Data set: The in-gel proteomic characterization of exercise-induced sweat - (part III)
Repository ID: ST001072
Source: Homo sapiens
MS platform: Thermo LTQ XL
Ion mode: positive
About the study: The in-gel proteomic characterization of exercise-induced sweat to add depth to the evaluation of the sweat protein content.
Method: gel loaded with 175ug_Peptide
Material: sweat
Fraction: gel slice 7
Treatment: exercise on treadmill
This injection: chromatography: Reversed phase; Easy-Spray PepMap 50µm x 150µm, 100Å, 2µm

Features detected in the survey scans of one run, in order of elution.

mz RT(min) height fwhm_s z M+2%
1334.673 46.92 1.4e4 141 - -
1121.780 47.07 2.8e4 56 - -
1166.862 47.07 2.0e4 75 - -
1150.345 47.07 1.6e4 75 - -
1212.631 47.07 1.3e4 46 - -
1201.622 47.23 5.9e4 37 - -
1243.397 47.23 4.0e4 84 - -
1329.943 47.23 2.8e4 46 - -
657.235 47.23 2.5e4 65 - -
1136.591 47.23 2.1e4 113 - -
366.140 47.23 2.1e4 487 - -
1127.580 47.23 2.0e4 84 - -
1297.974 47.23 1.7e4 122 - -
969.581 47.23 1.7e4 159 - -
1105.561 47.23 1.7e4 94 - -
1104.173 47.38 2.1e4 112 - -
1395.728 47.38 2.0e4 66 - -
1111.178 47.54 2.4e4 131 - -
1344.708 47.54 2.1e4 103 - -
1104.576 47.54 1.7e4 94 - -
1202.508 47.54 1.3e4 75 - -
1119.182 47.69 5.0e4 175 - -
1268.658 47.69 4.3e4 56 - -
1119.382 47.69 3.9e4 122 - -
1070.317 47.69 1.8e4 103 - -
1275.678 47.69 1.6e4 37 - -
1138.093 47.69 1.4e4 56 - -
530.235 47.69 1.4e4 84 - -
1145.841 47.69 1.2e4 84 - -
1201.375 47.85 6.3e4 75 - -
1201.875 47.85 4.5e4 112 - -
1201.119 47.85 3.4e4 66 1 -
1250.153 47.85 3.2e4 47 - -
1243.145 47.85 2.7e4 84 - -
1031.303 47.85 1.8e4 75 - -
1123.766 47.85 1.5e4 94 - -
1196.867 47.85 1.5e4 47 - -
670.449 47.85 1.4e4 84 - -
705.284 47.85 1.3e4 56 - -
1243.896 48.00 2.8e4 94 - -
1290.964 48.00 1.8e4 66 - -
1181.606 48.00 1.6e4 85 - -
1526.583 48.17 2.7e4 85 - -
1526.300 48.17 2.5e4 151 - -
1526.440 48.17 2.2e4 114 - -
967.028 48.17 1.9e4 84 - -
1526.728 48.17 1.8e4 162 - -
355.070 48.32 2.2e4 216 - -
1387.471 48.32 1.4e4 94 - -
1578.868 48.48 1.3e4 248 - -
1584.314 48.63 1.6e4 191 - -
1594.983 48.63 1.3e4 114 - -
1580.757 48.80 3.1e4 57 - -
1591.096 48.80 1.9e4 152 - -
1593.427 48.80 1.6e4 85 - -
1396.973 48.80 1.5e4 85 - -
1588.874 48.96 3.0e4 95 - -
1588.761 48.96 2.4e4 134 - -
1583.981 48.96 2.0e4 153 - -
1588.985 48.96 1.7e4 86 - -
1582.648 48.96 1.4e4 182 - -
1591.870 49.11 2.4e4 47 - -
1590.318 49.11 2.3e4 57 - -
1583.759 49.11 2.2e4 172 - -
1581.868 49.11 2.0e4 134 - -
1590.759 49.11 1.9e4 116 - -
1783.228 49.11 1.5e4 153 - -
1201.120 49.11 1.3e4 76 - -
1585.427 49.27 3.4e4 47 - -
1588.206 49.27 2.8e4 191 - -
1582.426 49.27 2.0e4 144 1 -
1592.095 49.27 1.8e4 57 - -
1645.412 49.27 1.7e4 95 - -
1581.198 49.27 1.7e4 115 - -
1645.285 49.27 1.4e4 153 - -
1587.649 49.27 1.2e4 125 - -
1586.761 49.42 2.8e4 134 - -
1585.317 49.42 2.7e4 115 - -
1591.429 49.42 2.1e4 86 - -
1588.650 49.42 2.1e4 162 1 -
1593.539 49.42 1.9e4 48 - -
1584.091 49.42 1.7e4 134 - -
1580.092 49.42 1.7e4 95 - -
1781.352 49.42 1.7e4 219 - -
1641.534 49.42 1.7e4 86 - -
1585.868 49.42 1.6e4 105 - -
1585.760 49.42 1.6e4 67 - -
1586.095 49.42 1.5e4 163 - -
1577.309 49.42 1.3e4 77 - -
1459.365 49.42 1.3e4 134 - -
1578.647 49.59 2.2e4 105 - -
1590.207 49.59 2.0e4 153 - -
1593.208 49.59 1.6e4 124 - -
1577.757 49.59 1.6e4 68 - -
1786.606 49.59 1.5e4 134 - -
1578.535 49.59 1.5e4 144 - -
1784.353 49.59 1.2e4 87 2 -
1586.651 49.74 3.4e4 67 - -
1586.984 49.74 2.4e4 105 1 -
1587.315 49.74 2.3e4 114 1 85
1589.986 49.74 2.2e4 224 - -
1587.873 49.74 2.1e4 48 - -
1583.870 49.74 2.0e4 114 - -
1584.426 49.74 1.9e4 124 - -
1593.318 49.74 1.7e4 243 - -
1581.649 49.74 1.4e4 200 3 -
1577.426 49.74 1.4e4 96 - -
1783.729 49.74 1.4e4 77 - -
1585.537 49.90 3.2e4 67 1 57
1588.539 49.90 3.2e4 77 - -
1585.204 49.90 2.9e4 143 - -
1589.761 49.90 2.4e4 67 - -
1587.095 49.90 2.3e4 152 1 -
1579.868 49.90 1.6e4 134 - -
1589.874 50.06 2.4e4 95 - -
1580.536 50.06 2.2e4 106 1 77
1578.981 50.06 2.1e4 77 1 -
1785.228 50.06 1.5e4 182 - -
1582.980 50.06 1.4e4 224 - -
1777.851 50.06 1.3e4 86 1 -
1779.603 50.06 1.3e4 114 - -
1586.429 50.23 3.0e4 57 - -
1585.092 50.23 2.2e4 191 - -
1587.206 50.23 2.2e4 181 - -
1786.479 50.23 2.2e4 86 - -
1590.096 50.23 1.9e4 96 - -
1584.758 50.23 1.8e4 191 - -
1579.757 50.23 1.5e4 115 - -
1786.979 50.23 1.3e4 106 - -
1325.441 50.23 1.3e4 38 - -
1588.428 50.39 2.7e4 67 - -
1581.758 50.39 2.5e4 48 1 -
1584.982 50.39 2.4e4 162 - -
1585.648 50.39 2.0e4 87 - -
1582.205 50.39 2.0e4 134 1 88
1580.315 50.39 1.8e4 172 - -
1639.408 50.39 1.8e4 133 - -
1583.092 50.39 1.6e4 153 - -
1579.201 50.39 1.6e4 124 1 -
1592.097 50.39 1.3e4 48 - -
657.235 50.39 1.2e4 152 - -
1586.871 50.56 3.0e4 87 - -
1783.355 50.56 1.6e4 86 - -
1575.645 50.56 1.5e4 115 1 -
1576.758 50.56 1.4e4 104 - -
1575.199 50.56 1.4e4 182 - -
1694.409 50.56 1.4e4 57 - -
1641.408 50.56 1.3e4 134 - -
1573.533 50.56 1.3e4 77 - -
1784.975 50.56 1.3e4 97 - -
1582.871 50.70 2.3e4 58 - -
1788.358 50.70 1.6e4 125 - -
1584.650 50.86 1.8e4 87 - -
1578.758 50.86 1.7e4 153 - -
1639.284 50.86 1.4e4 76 1 76
1581.311 50.86 1.2e4 153 - -
1580.425 51.19 2.5e4 144 1 -
1782.854 51.19 1.6e4 66 - -
1696.505 51.19 1.2e4 67 - -
1578.427 51.35 1.9e4 75 - -
1693.208 51.35 1.6e4 86 - -
1781.228 51.35 1.6e4 163 - -
1779.351 51.35 1.5e4 128 - -
1586.206 51.35 1.4e4 115 - -
1691.808 51.80 1.4e4 105 - -
1689.606 51.80 1.3e4 113 - -
1589.541 51.97 1.5e4 182 - -
1689.902 51.97 1.3e4 114 - -
1781.102 51.97 1.2e4 104 - -
1694.707 52.14 1.5e4 125 1 -
1691.405 52.25 1.4e4 85 - -
1582.535 52.25 1.3e4 39 - -
1540.283 52.25 1.3e4 38 - -
1694.008 52.37 1.3e4 48 1 -
1639.782 52.45 1.5e4 64 - -
1576.981 52.45 1.3e4 66 - -
1689.408 52.78 1.3e4 35 - -
441.210 52.92 1.7e4 22 - -
1695.209 52.92 1.2e4 95 - -
1697.507 53.21 1.3e4 62 - -
1694.412 53.21 1.3e4 31 1 87
427.246 53.27 1.9e4 21 - -
1692.409 53.27 1.3e4 28 - -
1693.010 53.71 1.8e4 21 - -
441.210 53.71 1.7e4 35 - -
1688.305 53.71 1.3e4 39 1 -
1696.106 53.71 1.2e4 44 - -
1692.809 53.81 1.3e4 24 1 -
1588.761 53.84 1.3e4 32 - -
1691.108 54.22 2.1e4 33 - -
1689.206 54.28 1.3e4 51 - -
1694.108 54.52 1.5e4 53 - -
1690.909 54.52 1.3e4 27 - -
1697.906 54.52 1.3e4 51 - -
1694.308 54.56 2.0e4 12 - -
1695.607 54.56 1.6e4 20 - -
1694.007 54.56 1.4e4 70 - -
1690.705 54.59 1.5e4 17 - -
1694.210 54.59 1.2e4 63 - -
1691.307 54.77 1.5e4 58 - -
1693.306 54.77 1.5e4 7 - -
1690.406 54.77 1.2e4 157 - -
1697.306 54.96 1.2e4 41 - -
1689.908 55.21 1.6e4 34 - -
1695.711 55.30 1.3e4 26 - -
1691.109 55.33 1.7e4 63 - -
609.387 55.71 1.2e4 21 - -
365.170 55.84 2.3e4 17 - -
1691.308 56.00 2.8e4 19 - -
1692.910 56.00 1.8e4 28 - -
1691.011 56.09 1.6e4 36 1 -
1691.208 56.15 1.2e4 22 - -
455.225 56.23 5.4e4 17 1 -
493.172 56.23 1.7e4 17 - -
471.190 56.23 1.4e4 17 - -
477.207 56.23 1.2e4 15 - -
1689.410 56.40 1.3e4 56 - -
427.246 56.51 3.4e4 37 1 -
369.243 56.51 1.9e4 19 1 -
422.290 56.51 1.9e4 37 1 -
1694.209 56.51 1.6e4 60 1 -
1692.709 56.59 1.6e4 17 - -
1692.505 56.63 1.3e4 23 - -
359.029 56.66 1.7e4 276 - -
429.261 56.79 4.4e5 34 1 -
353.248 56.79 4.0e5 25 1 -
424.306 56.79 2.6e5 25 1 -
371.258 56.79 1.9e5 25 - -
389.269 56.79 1.3e5 25 1 -
445.226 56.79 3.3e4 34 - -
463.237 56.79 3.0e4 25 - -
514.238 56.79 2.1e4 35 - -
1693.105 56.79 1.7e4 18 - -
433.233 56.79 1.6e4 34 - -
1691.206 56.79 1.2e4 32 - -
435.235 56.93 5.3e4 34 - -
455.225 56.93 4.9e4 43 - -
761.103 57.37 3.2e4 47 - -
783.085 57.37 1.5e4 56 1 -
805.067 57.37 1.3e4 46 - -
351.262 57.65 2.3e4 13 - -
373.244 57.65 1.2e4 11 - -
391.209 57.77 1.9e4 18 - -
668.460 57.86 4.7e4 21 - -
452.301 57.86 1.7e4 21 - -
427.267 58.01 1.3e4 26 - -
351.215 58.01 1.3e4 38 - -
555.241 58.15 2.2e4 26 - -
450.270 58.15 2.1e4 51 - -
422.290 58.29 1.0e5 42 - -
387.253 58.29 6.5e4 42 - -
369.243 58.29 3.9e4 42 - -
351.232 58.29 3.7e4 42 - -
376.271 58.57 2.1e5 42 - -
401.217 58.57 5.1e4 24 - -
415.233 58.57 3.3e4 42 - -
376.286 58.57 2.9e4 24 - -
383.206 58.57 2.4e4 24 - -
801.497 59.18 4.2e4 29 - -
933.575 59.18 1.6e4 39 - -
911.627 59.34 3.6e4 49 1 -
537.339 59.34 1.8e4 39 - -
669.418 59.51 4.2e4 39 1 -
625.392 59.51 4.0e4 49 1 -
581.365 59.51 3.1e4 49 - -
713.444 59.51 2.3e4 39 - -
441.298 60.30 1.8e4 96 1 -
381.280 60.75 5.1e4 42 1 2
1112.984 61.10 1.5e4 51 - -
1112.783 61.10 1.2e4 46 - -
1391.228 61.10 1.2e4 46 - -
393.298 61.27 2.2e4 60 1 -
1115.983 61.27 2.1e4 51 1 -
1116.182 61.27 1.7e4 62 - -
1116.583 61.27 1.4e4 46 - -
878.437 61.44 2.0e4 64 1 -
1116.383 61.44 1.7e4 51 - -
1115.782 61.44 1.6e4 49 1 -
779.369 61.58 1.9e4 62 1 -
